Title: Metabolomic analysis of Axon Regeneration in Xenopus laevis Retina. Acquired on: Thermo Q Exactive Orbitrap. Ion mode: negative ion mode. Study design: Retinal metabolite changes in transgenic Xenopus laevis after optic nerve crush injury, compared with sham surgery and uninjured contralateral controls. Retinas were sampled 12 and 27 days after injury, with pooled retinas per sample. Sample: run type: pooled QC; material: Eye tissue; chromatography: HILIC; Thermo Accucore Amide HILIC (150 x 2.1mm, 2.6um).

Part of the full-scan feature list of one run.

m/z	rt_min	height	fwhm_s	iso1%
164.956	10.07	1.6e3	16	-
209.934	10.07	1.6e3	5	-
203.947	10.07	1.6e3	9	-
160.975	10.07	1.6e3	8	-
172.829	10.07	1.4e3	17	-
179.902	10.07	1.4e3	5	-
332.922	10.07	1.3e3	5	-
138.859	10.07	1.3e3	6	-
306.919	10.07	1.2e3	5	-
160.914	10.07	1.2e3	9	-
137.008	10.07	1.2e3	8	-
338.962	10.07	1.2e3	9	-
121.943	10.07	1.1e3	13	-
166.832	10.07	1.1e3	9	-
398.951	10.07	1.1e3	20	-
258.916	10.07	1.0e3	8	-
240.928	10.07	1.0e3	6	-
187.009	10.07	9.3e2	16	-
150.946	10.07	8.5e2	8	-
298.943	10.07	8.4e2	11	-
172.957	10.07	8.2e2	8	-
68.994	10.07	7.3e2	16	-
126.935	10.07	7.0e2	14	-
130.983	10.07	6.7e2	16	-
87.717	10.15	6.4e2	22	-
160.841	10.20	2.1e4	6	-
105.018	10.20	2.1e4	5	-
162.838	10.20	2.0e4	6	-
188.971	10.20	1.6e4	6	-
87.720	10.26	1.3e3	6	-
87.716	10.28	7.7e2	28	-
132.867	10.31	2.5e4	9	-
105.959	10.31	8.9e3	5	-
155.873	10.31	4.9e3	8	-
157.871	10.31	1.9e3	14	-
157.870	10.31	1.2e3	9	-
466.938	10.31	8.0e2	19	-
105.018	10.33	4.6e4	9	2
80.974	10.33	3.6e4	8	-
119.034	10.33	2.0e4	8	-
82.971	10.33	1.3e4	8	-
102.956	10.33	9.8e3	6	-
92.006	10.33	9.4e3	9	-
134.865	10.33	8.9e3	9	-
164.835	10.33	6.4e3	13	-
82.953	10.33	4.7e3	8	-
93.007	10.33	4.1e3	9	-
210.061	10.33	3.3e3	16	-
140.985	10.33	3.1e3	8	-
194.988	10.33	2.9e3	9	-
92.927	10.33	2.8e3	9	-
162.981	10.33	1.6e3	11	-
84.950	10.33	1.5e3	9	-
191.946	10.33	9.8e2	35	-
114.016	10.33	7.3e2	20	-
312.973	10.33	6.6e2	20	-
174.955	10.36	3.9e4	8	-
172.087	10.36	2.6e4	9	10
132.867	10.36	2.2e4	5	-
160.841	10.36	2.1e4	8	-
162.838	10.36	1.9e4	6	-
188.971	10.36	1.7e4	8	-
180.972	10.36	1.5e4	8	-
134.864	10.36	1.4e4	6	-
208.064	10.36	1.1e4	8	-
127.000	10.36	1.0e4	8	-
242.943	10.36	8.2e3	8	-
164.926	10.36	6.5e3	9	-
158.978	10.36	5.8e3	8	-
256.959	10.36	5.3e3	9	-
105.959	10.36	4.1e3	5	-
190.928	10.36	3.7e3	8	-
316.948	10.36	3.3e3	14	-
235.083	10.36	3.0e3	9	-
172.993	10.36	2.9e3	9	-
158.990	10.36	2.9e3	8	-
212.979	10.36	2.9e3	17	-
170.943	10.36	2.8e3	9	-
421.227	10.36	2.5e3	14	30
113.988	10.36	2.3e3	16	-
129.975	10.36	2.2e3	19	-
324.947	10.36	2.1e3	11	-
330.964	10.36	2.1e3	16	-
238.931	10.36	2.0e3	14	-
270.975	10.36	1.8e3	8	-
178.948	10.36	1.2e3	8	-
304.914	10.36	8.9e2	19	-
142.981	10.36	8.2e2	14	-
240.981	10.36	7.8e2	8	-
146.960	10.36	7.7e2	8	-
265.148	10.36	7.0e2	9	-
117.018	10.36	6.4e2	11	-
302.952	10.39	7.8e2	14	-
160.841	10.49	1.8e4	5	-
102.956	10.49	7.9e3	9	-
94.989	10.49	4.8e3	11	-
84.950	10.49	1.7e3	9	-
80.974	10.52	4.3e4	6	-
105.018	10.52	4.2e4	6	-
174.955	10.52	3.0e4	6	-
